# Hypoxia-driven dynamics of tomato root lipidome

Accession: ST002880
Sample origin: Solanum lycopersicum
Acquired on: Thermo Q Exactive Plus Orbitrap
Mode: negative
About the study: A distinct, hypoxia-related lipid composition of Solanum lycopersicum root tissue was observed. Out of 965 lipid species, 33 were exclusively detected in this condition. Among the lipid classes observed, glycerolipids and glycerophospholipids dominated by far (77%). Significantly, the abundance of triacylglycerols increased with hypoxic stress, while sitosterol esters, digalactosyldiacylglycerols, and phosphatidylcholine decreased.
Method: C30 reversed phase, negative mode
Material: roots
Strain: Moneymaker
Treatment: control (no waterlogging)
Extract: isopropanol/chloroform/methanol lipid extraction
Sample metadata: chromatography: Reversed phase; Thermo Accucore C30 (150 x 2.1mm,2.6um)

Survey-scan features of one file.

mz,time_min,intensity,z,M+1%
118.9352,25.69,1.8e5,-,-
150.8885,25.69,1.6e5,-,-
119.9230,25.69,1.6e5,-,-
132.8990,25.69,1.5e5,-,-
137.8906,25.69,1.3e5,-,-
195.9915,25.69,1.2e5,-,-
217.8535,25.69,9.7e4,-,-
100.9447,25.69,8.5e4,-,-
114.9327,25.71,5.3e5,-,-
258.9009,25.71,4.7e5,-,-
142.9279,25.71,4.6e5,-,-
200.8583,25.71,2.9e5,-,-
754.6936,25.71,1.8e5,1,68
180.8586,25.71,1.6e5,-,-
134.9206,25.71,1.5e5,-,-
117.9237,25.71,1.2e5,-,-
128.9273,25.71,1.2e5,-,-
115.9237,25.71,8.9e4,-,-
115.8791,25.71,8.5e4,-,-
176.8581,25.71,8.1e4,-,-
196.8539,25.71,8.0e4,-,-
133.9224,25.74,5.7e5,-,-
160.9174,25.74,3.8e5,-,-
160.8879,25.74,9.4e4,-,-
332.8553,25.74,8.6e4,-,-
140.8988,25.74,8.5e4,-,-
339.0382,25.74,8.2e4,-,-
868.6805,25.77,3.8e5,1,48
551.1989,25.82,3.9e5,1,30
738.6624,25.82,3.4e5,1,53
271.0161,25.85,1.9e5,-,-
899.6987,25.87,4.0e5,1,67
213.9103,25.87,3.7e5,1,14
146.9223,25.87,3.2e5,-,-
197.9626,25.87,2.7e5,-,-
280.8984,25.87,2.4e5,-,-
294.9505,25.87,1.7e5,-,-
180.9723,25.87,1.6e5,-,-
112.9804,25.87,1.6e5,-,-
625.5139,25.87,1.3e5,1,51
338.8577,25.87,8.9e4,-,-
243.8534,25.87,8.6e4,-,-
170.8324,25.90,5.3e5,-,-
168.8353,25.90,3.6e5,-,-
172.8291,25.90,2.8e5,1,13
336.8557,25.90,2.0e5,-,-
165.8364,25.90,1.5e5,-,-
163.8393,25.90,1.3e5,-,-
335.8562,25.90,1.1e5,-,-
190.8587,25.90,8.9e4,-,-
197.8516,25.90,8.5e4,-,-
720.6518,25.93,1.4e5,-,-
722.6670,25.93,1.1e5,-,-
708.6517,25.95,3.4e5,1,58
913.7148,25.95,1.4e5,1,57
856.6799,25.95,1.1e5,1,58
239.0595,26.01,6.1e5,-,-
165.0399,26.01,4.6e5,-,-
313.0788,26.01,4.5e5,-,-
223.0280,26.01,2.3e5,-,-
112.9451,26.01,1.6e5,-,-
112.9802,26.04,1.9e5,-,-
246.8524,26.04,1.8e5,-,-
250.8471,26.04,1.0e5,-,-
319.8728,26.04,1.0e5,-,-
160.8877,26.04,9.9e4,-,-
280.8984,26.06,2.5e5,-,-
197.9626,26.06,2.5e5,-,-
157.9000,26.06,2.3e5,-,-
241.8564,26.06,1.2e5,-,-
154.9727,26.06,9.8e4,-,-
334.8549,26.12,1.2e5,-,-
100.9447,26.14,8.3e4,-,-
145.9225,26.17,8.4e5,1,10
136.8905,26.17,8.0e5,-,-
216.8534,26.17,3.6e5,-,-
723.4792,26.17,2.5e5,2,88
122.9682,26.17,2.2e5,-,-
132.8990,26.17,1.5e5,-,-
137.8907,26.17,1.1e5,-,-
196.8539,26.17,1.0e5,-,-
195.9916,26.17,9.7e4,-,-
710.9736,26.17,8.9e4,-,-
211.8458,26.17,8.6e4,-,-
295.0066,26.17,7.9e4,-,-
100.9246,26.20,3.6e5,-,-
330.8572,26.20,1.2e5,-,-
115.9151,26.20,7.9e4,-,-
882.6961,26.22,5.3e5,1,44
971.7584,26.22,1.5e5,1,59
724.6831,26.22,1.3e5,1,47
160.8878,26.22,9.3e4,-,-
145.0495,26.28,3.8e5,-,-
768.7090,26.28,1.5e5,1,51
178.8826,26.28,8.8e4,-,-
239.0596,26.30,3.2e5,-,-
313.0788,26.30,2.8e5,-,-
165.0399,26.30,2.0e5,-,-
223.0280,26.30,1.5e5,-,-
753.5978,26.30,8.4e4,-,-
